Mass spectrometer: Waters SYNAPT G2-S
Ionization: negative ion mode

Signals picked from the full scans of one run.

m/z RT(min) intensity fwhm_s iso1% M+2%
385.197 7.99 2.3e2 38 - -
208.987 7.99 2.1e2 40 - -
166.926 7.99 2.0e2 145 - -
153.973 7.99 2.0e2 122 - -
280.967 7.99 1.9e2 23 - -
299.152 7.99 1.7e2 26 - -
369.173 7.99 1.4e2 29 - -
156.895 8.04 2.6e2 159 - -
337.170 8.04 2.2e2 104 - -
353.163 8.04 2.0e2 218 - -
85.004 8.04 1.6e2 26 - -
310.146 8.04 1.5e2 15 - -
223.029 8.04 1.4e2 15 - -
187.134 8.04 1.1e2 38 - -
323.151 8.09 2.0e2 38 - -
199.026 8.09 1.6e2 18 - -
228.161 8.09 1.2e2 32 - -
410.159 8.14 2.6e2 43 - -
186.113 8.14 2.2e2 124 - -
292.947 8.14 2.0e2 49 - -
469.287 8.14 1.7e2 38 - -
128.929 8.14 1.6e2 46 - -
249.034 8.14 1.4e2 52 - -
183.103 8.14 1.4e2 35 - -
411.385 8.19 2.0e2 104 - -
471.332 8.19 2.0e2 133 - -
209.084 8.19 1.9e2 46 - -
292.986 8.19 1.7e2 93 - -
497.335 8.19 1.6e2 64 - -
249.977 8.19 1.5e2 46 - -
588.480 8.19 1.2e2 20 - -
379.180 8.19 1.2e2 49 - -
943.647 8.19 1.2e2 23 - -
331.122 8.27 2.5e2 235 - -
365.201 8.27 2.0e2 26 - -
278.140 8.27 1.4e2 29 - -
395.316 8.32 2.4e2 38 - -
93.035 8.32 2.2e2 75 - -
565.326 8.32 2.1e2 29 - -
168.030 8.32 2.1e2 162 - -
279.126 8.32 1.8e2 32 - -
399.276 8.32 1.6e2 122 - -
485.221 8.32 1.5e2 26 - -
239.094 8.32 1.3e2 15 - -
338.207 8.37 2.5e2 64 - -
101.934 8.37 2.4e2 81 - -
179.001 8.37 2.0e2 35 - -
210.041 8.37 1.8e2 140 - -
286.143 8.37 1.8e2 26 - -
214.051 8.37 1.8e2 55 - -
124.040 8.37 1.6e2 24 - -
409.312 8.37 1.4e2 17 - -
1177.785 8.37 1.4e2 29 - -
1175.775 8.42 2.6e2 29 - -
143.989 8.42 2.4e2 52 - -
281.176 8.42 2.2e2 53 - -
249.117 8.42 2.1e2 72 - -
357.165 8.42 2.1e2 64 - -
274.984 8.42 1.9e2 18 - -
395.261 8.42 1.9e2 35 - -
401.124 8.42 1.7e2 137 - -
263.132 8.42 1.4e2 58 - -
265.111 8.42 1.3e2 23 - -
598.506 8.47 2.4e2 165 - -
251.096 8.47 1.7e2 128 - -
213.114 8.47 1.5e2 21 - -
329.193 8.47 1.4e2 40 - -
144.982 8.47 1.3e2 41 - -
267.125 8.47 1.2e2 15 - -
239.067 8.52 2.0e2 93 - -
441.301 8.52 1.9e2 300 - -
341.142 8.52 1.8e2 81 - -
193.089 8.52 1.6e2 66 - -
183.004 8.52 1.5e2 21 - -
195.069 8.52 1.5e2 29 - -
199.098 8.52 1.4e2 38 - -
348.951 8.58 2.6e2 29 - -
367.358 8.58 2.6e2 101 - -
269.139 8.58 2.5e2 73 - -
639.448 8.58 2.4e2 84 - -
473.312 8.58 2.3e2 38 - -
178.947 8.58 2.3e2 26 - -
102.957 8.58 2.0e2 110 - -
129.976 8.58 1.9e2 52 - -
479.374 8.58 1.9e2 75 - -
383.146 8.58 1.7e2 73 - -
337.238 8.58 1.7e2 137 - -
327.255 8.58 1.6e2 29 - -
639.485 8.58 1.6e2 20 - -
350.126 8.58 1.5e2 44 - -
285.133 8.58 1.4e2 43 - -
489.302 8.58 1.4e2 75 - -
423.160 8.58 1.4e2 58 - -
354.205 8.58 1.3e2 44 - -
323.124 8.63 2.0e2 96 - -
146.985 8.63 2.0e2 270 - -
199.025 8.63 1.9e2 70 - -
1176.783 8.63 1.9e2 35 - -
295.155 8.63 1.8e2 93 - -
167.108 8.63 1.8e2 134 - -
158.892 8.63 1.5e2 23 - -
371.244 8.68 2.7e2 483 - -
514.325 8.68 2.1e2 267 - -
391.252 8.68 2.1e2 209 - -
222.043 8.68 2.0e2 26 - -
295.188 8.68 1.8e2 52 - -
229.089 8.68 1.6e2 64 - -
405.269 8.68 1.6e2 46 - -
951.679 8.68 1.3e2 29 - -
613.396 8.75 2.1e2 76 - -
201.113 8.75 1.6e2 110 - -
1018.661 8.75 1.6e2 58 - -
357.159 8.75 1.5e2 46 - -
293.211 8.75 1.4e2 40 - -
407.245 8.75 1.1e2 23 - -
792.492 8.81 2.7e2 125 - -
382.182 8.81 2.0e2 29 - -
173.118 8.81 2.0e2 26 - -
293.141 8.81 1.8e2 81 - -
196.062 8.81 1.7e2 130 - -
164.895 8.81 1.6e2 41 - -
287.186 8.81 1.5e2 69 - -
519.371 8.81 1.5e2 32 - -
159.066 8.81 1.4e2 32 - -
379.216 8.81 1.4e2 49 - -
161.894 8.81 1.4e2 64 - -
227.165 8.81 1.2e2 26 - -
151.040 8.86 2.2e2 93 - -
261.040 8.86 2.1e2 84 - -
171.984 8.86 1.7e2 128 - -
439.379 8.86 1.6e2 21 - -
309.207 8.86 1.4e2 41 - -
85.005 8.86 1.3e2 44 - -
295.177 8.91 2.1e2 50 - -
377.161 8.91 1.9e2 84 - -
333.207 8.91 1.7e2 49 - -
281.105 8.91 1.6e2 55 - -
130.993 8.91 1.6e2 29 - -
817.512 8.91 1.6e2 101 - -
287.223 8.91 1.6e2 26 - -
323.221 8.96 1.8e2 58 - -
223.985 8.96 1.6e2 26 - -
405.192 8.96 1.5e2 41 - -
505.355 8.96 1.4e2 58 - -
457.317 9.01 2.8e2 131 - -
942.649 9.01 2.4e2 23 57 -
275.089 9.01 2.3e2 282 - -
477.325 9.01 2.2e2 151 - -
128.928 9.01 1.8e2 26 - -
461.165 9.01 1.7e2 38 - -
269.249 9.01 1.6e2 49 - -
503.320 9.01 1.6e2 84 - -
395.169 9.01 1.5e2 40 - -
176.958 9.01 1.4e2 37 - -
251.018 9.06 2.2e2 46 - -
967.676 9.06 1.9e2 15 66 -
118.966 9.06 1.8e2 32 - -
101.981 9.06 1.4e2 69 - -
292.946 9.06 1.4e2 20 - -
467.282 9.06 1.4e2 61 - -
384.935 9.06 1.1e2 29 - -
381.194 9.11 2.2e2 258 - -
395.262 9.11 2.0e2 105 - -
223.029 9.11 2.0e2 32 - -
341.144 9.11 2.0e2 38 - -
393.232 9.11 1.7e2 52 - -
280.967 9.11 1.6e2 38 - -
239.093 9.11 1.6e2 67 - -
154.015 9.11 1.4e2 20 - -
178.949 9.16 2.2e2 283 - -
220.146 9.16 1.8e2 58 - -
277.181 9.16 1.7e2 156 - -
327.218 9.16 1.4e2 38 - -
963.657 9.24 2.5e2 20 - -
313.104 9.24 2.2e2 235 - -
129.017 9.24 2.0e2 52 - -
281.140 9.24 1.9e2 87 - -
468.217 9.24 1.8e2 46 - -
599.379 9.24 1.5e2 67 - -
283.192 9.29 2.3e2 215 - -
336.229 9.29 2.3e2 79 - -
267.124 9.29 2.1e2 47 - -
239.068 9.29 2.0e2 21 - -
208.988 9.29 1.8e2 46 - -
443.301 9.29 1.7e2 69 - -
257.213 9.29 1.5e2 52 - -
251.166 9.29 1.5e2 17 - -
379.185 9.29 1.4e2 26 - -
492.355 9.29 1.3e2 32 - -
210.040 9.34 2.3e2 26 - -
258.055 9.34 2.3e2 20 - -
333.138 9.34 2.2e2 34 - -
181.052 9.34 1.8e2 99 - -
281.176 9.34 1.6e2 23 - -
265.076 9.34 1.3e2 37 - -
323.189 9.39 2.4e2 20 - -
467.412 9.39 2.3e2 116 - -
479.375 9.39 1.8e2 43 - -
189.057 9.39 1.7e2 43 - -
368.236 9.39 1.3e2 23 - -
